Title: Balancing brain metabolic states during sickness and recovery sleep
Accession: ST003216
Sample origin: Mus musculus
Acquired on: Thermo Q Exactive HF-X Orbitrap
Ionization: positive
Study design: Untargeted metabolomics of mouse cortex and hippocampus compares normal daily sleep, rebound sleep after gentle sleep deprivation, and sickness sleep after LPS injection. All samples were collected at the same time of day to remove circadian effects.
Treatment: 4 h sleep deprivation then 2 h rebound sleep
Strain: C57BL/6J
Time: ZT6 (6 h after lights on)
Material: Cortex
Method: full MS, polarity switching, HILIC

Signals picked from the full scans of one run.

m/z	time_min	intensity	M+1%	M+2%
132.1019	17.49	2.2e6	-	-
176.9737	17.49	1.2e6	-	-
212.0984	17.49	9.6e5	-	-
176.9765	17.49	6.7e5	-	-
194.0008	17.49	6.6e5	-	-
212.1019	17.49	4.5e5	-	-
194.0040	17.49	2.8e5	-	-
122.0811	17.50	2.4e6	-	-
394.8909	17.52	8.6e5	-	-
176.9667	17.54	7.1e5	-	-
212.0893	17.54	4.1e5	-	-
352.9225	17.54	3.6e5	-	-
132.1019	17.56	2.3e6	-	-
122.0811	17.58	2.6e6	-	-
176.9670	17.58	7.7e5	-	-
193.9935	17.58	3.2e5	-	-
132.1018	17.62	2.2e6	-	-
536.8842	17.67	4.3e5	-	-
129.1273	17.67	2.8e5	-	-
114.0662	17.69	2.8e6	-	-
98.9841	17.69	1.3e6	-	-
157.1223	17.69	5.5e5	-	-
113.0596	17.69	3.5e5	-	-
352.9448	17.69	3.4e5	-	-
185.1536	17.71	3.7e5	-	-
213.0983	17.75	4.4e6	-	-
104.0705	17.75	4.1e6	-	-
280.9934	17.77	5.7e5	-	-
132.1018	17.79	2.0e6	-	-
98.9841	17.79	1.0e6	-	-
352.9476	17.79	3.4e5	-	-
212.1010	17.80	4.6e5	-	-
176.9512	17.82	5.4e5	-	-
104.0705	17.84	4.2e6	-	-
132.1019	17.84	2.1e6	-	-
212.0891	17.86	4.2e5	-	-
352.9221	17.88	3.3e5	-	-
212.0901	17.90	5.1e5	-	-
194.0030	17.92	2.9e5	-	-
114.0662	17.94	2.6e6	-	-
199.9871	17.96	1.3e6	-	-
195.1227	17.96	2.8e5	-	-
171.1127	17.97	3.0e6	-	-
176.9738	17.97	1.2e6	7	-
212.0984	17.97	9.9e5	-	-
194.0007	17.97	6.6e5	-	-
124.0968	17.99	2.4e6	-	-
176.9886	18.01	2.7e5	-	-
135.1015	18.03	3.1e6	-	-
122.0811	18.05	2.5e6	5	-
86.0600	18.05	1.2e6	-	-
176.9667	18.05	8.1e5	-	-
212.0894	18.05	5.3e5	-	-
193.9930	18.05	3.4e5	-	-
176.9544	18.05	3.4e5	-	-
104.0705	18.07	4.0e6	-	-
196.0019	18.11	4.6e5	-	-
136.0215	18.12	1.5e6	-	-
135.1015	18.14	2.9e6	-	-
704.8622	18.16	2.4e6	6	-
880.8260	18.16	8.2e5	-	-
904.7715	18.16	4.5e5	-	-
369.9613	18.18	1.0e6	-	-
177.9745	18.18	9.6e5	-	-
176.9912	18.18	5.1e5	-	-
195.0011	18.18	4.0e5	-	-
98.9841	18.20	1.2e6	-	-
176.9757	18.20	7.3e5	-	-
212.1009	18.20	4.7e5	-	-
354.9389	18.22	1.1e6	-	-
176.9899	18.22	5.9e5	-	-
88.2322	18.22	4.6e5	-	-
104.0705	18.26	4.2e6	-	-
194.0845	18.27	4.9e6	-	-
239.1388	18.27	2.9e6	-	-
214.0907	18.27	2.6e6	-	-
122.0811	18.27	2.5e6	-	-
132.1019	18.27	2.3e6	-	-
353.9380	18.27	1.1e6	-	-
176.9671	18.27	8.0e5	-	-
530.9027	18.27	3.1e5	-	-
178.9753	18.29	1.1e6	-	-
550.8679	18.29	6.1e5	-	-
104.0705	18.35	4.0e6	-	-
176.9669	18.39	6.5e5	-	-
193.9925	18.41	2.8e5	-	-
98.9841	18.42	1.1e6	-	-
124.0869	18.42	7.5e5	-	-
132.1018	18.44	2.3e6	-	-
212.0900	18.44	4.9e5	-	-
212.1211	18.44	3.1e5	-	-
193.9930	18.44	2.8e5	-	-
217.1069	18.46	2.6e6	-	-
728.8063	18.46	5.8e5	-	-
194.0007	18.48	6.5e5	-	-
214.0990	18.52	4.0e5	-	-
98.9841	18.54	1.2e6	-	-
104.0705	18.56	3.9e6	-	-
552.8441	18.56	1.6e6	-	-
176.9758	18.56	6.3e5	-	-
158.9606	18.58	2.7e6	-	-
136.0215	18.58	1.4e6	-	-
129.0909	18.58	9.7e5	-	-
176.9672	18.58	6.5e5	-	-
212.0893	18.58	4.6e5	-	-
97.0648	18.61	2.9e5	-	-
104.0705	18.63	5.3e6	-	-
124.0968	18.63	3.2e6	4	-
114.0662	18.63	2.9e6	-	-
132.1018	18.63	2.4e6	-	-
130.0499	18.63	2.0e6	-	-
143.1066	18.63	1.4e6	-	-
86.0600	18.63	1.3e6	-	-
124.0869	18.63	7.4e5	-	-
217.9976	18.65	3.4e6	-	-
176.9532	18.65	4.1e5	-	-
212.0706	18.67	3.6e5	-	-
176.9519	18.69	5.6e5	-	-
728.8219	18.71	6.6e5	-	-
352.9226	18.73	3.8e5	-	-
193.9928	18.73	2.9e5	-	-
176.9765	18.76	6.2e5	-	-
176.9782	18.76	2.7e5	-	-
98.9841	18.80	1.1e6	-	-
176.9900	18.80	5.3e5	-	-
213.0947	18.80	3.7e5	-	-
235.9662	18.86	1.5e6	-	-
411.9173	18.86	4.3e5	-	-
552.8566	18.88	1.6e6	-	-
376.8927	18.88	1.3e6	-	-
115.0753	18.88	1.1e6	-	-
259.9661	18.88	7.2e5	-	-
212.0891	18.88	4.5e5	-	-
904.7836	18.88	3.0e5	-	-
374.9043	18.88	2.9e5	-	-
393.9194	18.89	4.4e5	-	-
257.9774	18.93	2.9e5	-	-
130.0498	18.95	2.4e6	-	-
176.9908	18.95	5.3e5	-	-
176.9674	18.95	5.0e5	-	-
212.0902	18.97	3.7e5	-	-
98.9841	18.99	9.7e5	-	-
574.8388	18.99	2.8e5	-	-
574.8258	19.03	3.4e5	-	-
119.0395	19.06	4.5e5	-	-
176.0554	19.08	1.1e6	-	-
398.8746	19.08	3.6e5	-	-
126.0549	19.10	2.8e5	-	-
123.0402	19.10	2.7e5	-	-
416.8727	19.14	3.6e5	-	-
143.0395	19.16	4.9e5	-	-
104.0705	19.18	4.2e6	-	-
122.0811	19.18	2.8e6	4	-
396.8986	19.18	4.8e5	-	-
253.9642	19.18	3.5e5	-	-
220.9349	19.20	8.4e5	-	-
254.9482	19.22	7.2e5	-	-
236.9377	19.22	4.7e5	-	-
236.9088	19.22	3.2e5	-	-
365.2067	19.22	2.9e5	-	-
223.0634	19.24	9.9e5	-	-
161.0960	19.24	8.3e5	10	-
234.1851	19.24	7.9e5	18	-
201.1484	19.24	3.8e5	-	-
220.1330	19.24	3.8e5	-	-
383.2170	19.24	3.3e5	-	-
271.9747	19.24	3.1e5	-	-
212.1011	19.24	3.1e5	-	-
488.3939	19.25	3.8e6	27	4
95.0855	19.25	3.3e5	-	-
229.1797	19.25	2.8e5	-	-
275.1750	19.27	3.9e5	-	-
355.2838	19.29	4.4e6	22	-
327.2525	19.29	3.9e6	16	-
194.0845	19.29	3.3e6	-	-
132.1019	19.29	3.0e6	-	-
663.4528	19.29	1.3e6	45	13
228.1956	19.29	1.2e6	12	-
419.3150	19.29	4.9e5	29	-
310.3100	19.29	3.8e5	-	-
230.2476	19.29	2.7e5	-	-
247.1803	19.31	1.4e6	21	-
224.2007	19.31	7.0e5	15	-
276.9302	19.31	6.2e5	-	-
228.2321	19.31	4.2e5	-	-
680.4792	19.31	4.0e5	51	-
282.2787	19.31	3.8e5	-	-
284.2944	19.31	2.8e5	-	-
544.4565	19.33	4.4e6	29	6
233.1898	19.33	1.3e6	13	-
383.3150	19.33	1.0e6	25	-
250.1799	19.33	5.8e5	-	-
191.0854	19.33	4.4e5	-	-
249.1959	19.33	4.1e5	-	-
172.1695	19.33	3.4e5	-	-
219.0473	19.33	3.4e5	-	-
222.1850	19.33	2.8e5	-	-
647.4579	19.35	1.4e6	44	13
572.4878	19.35	9.1e5	36	-
200.2007	19.35	3.5e5	-	-
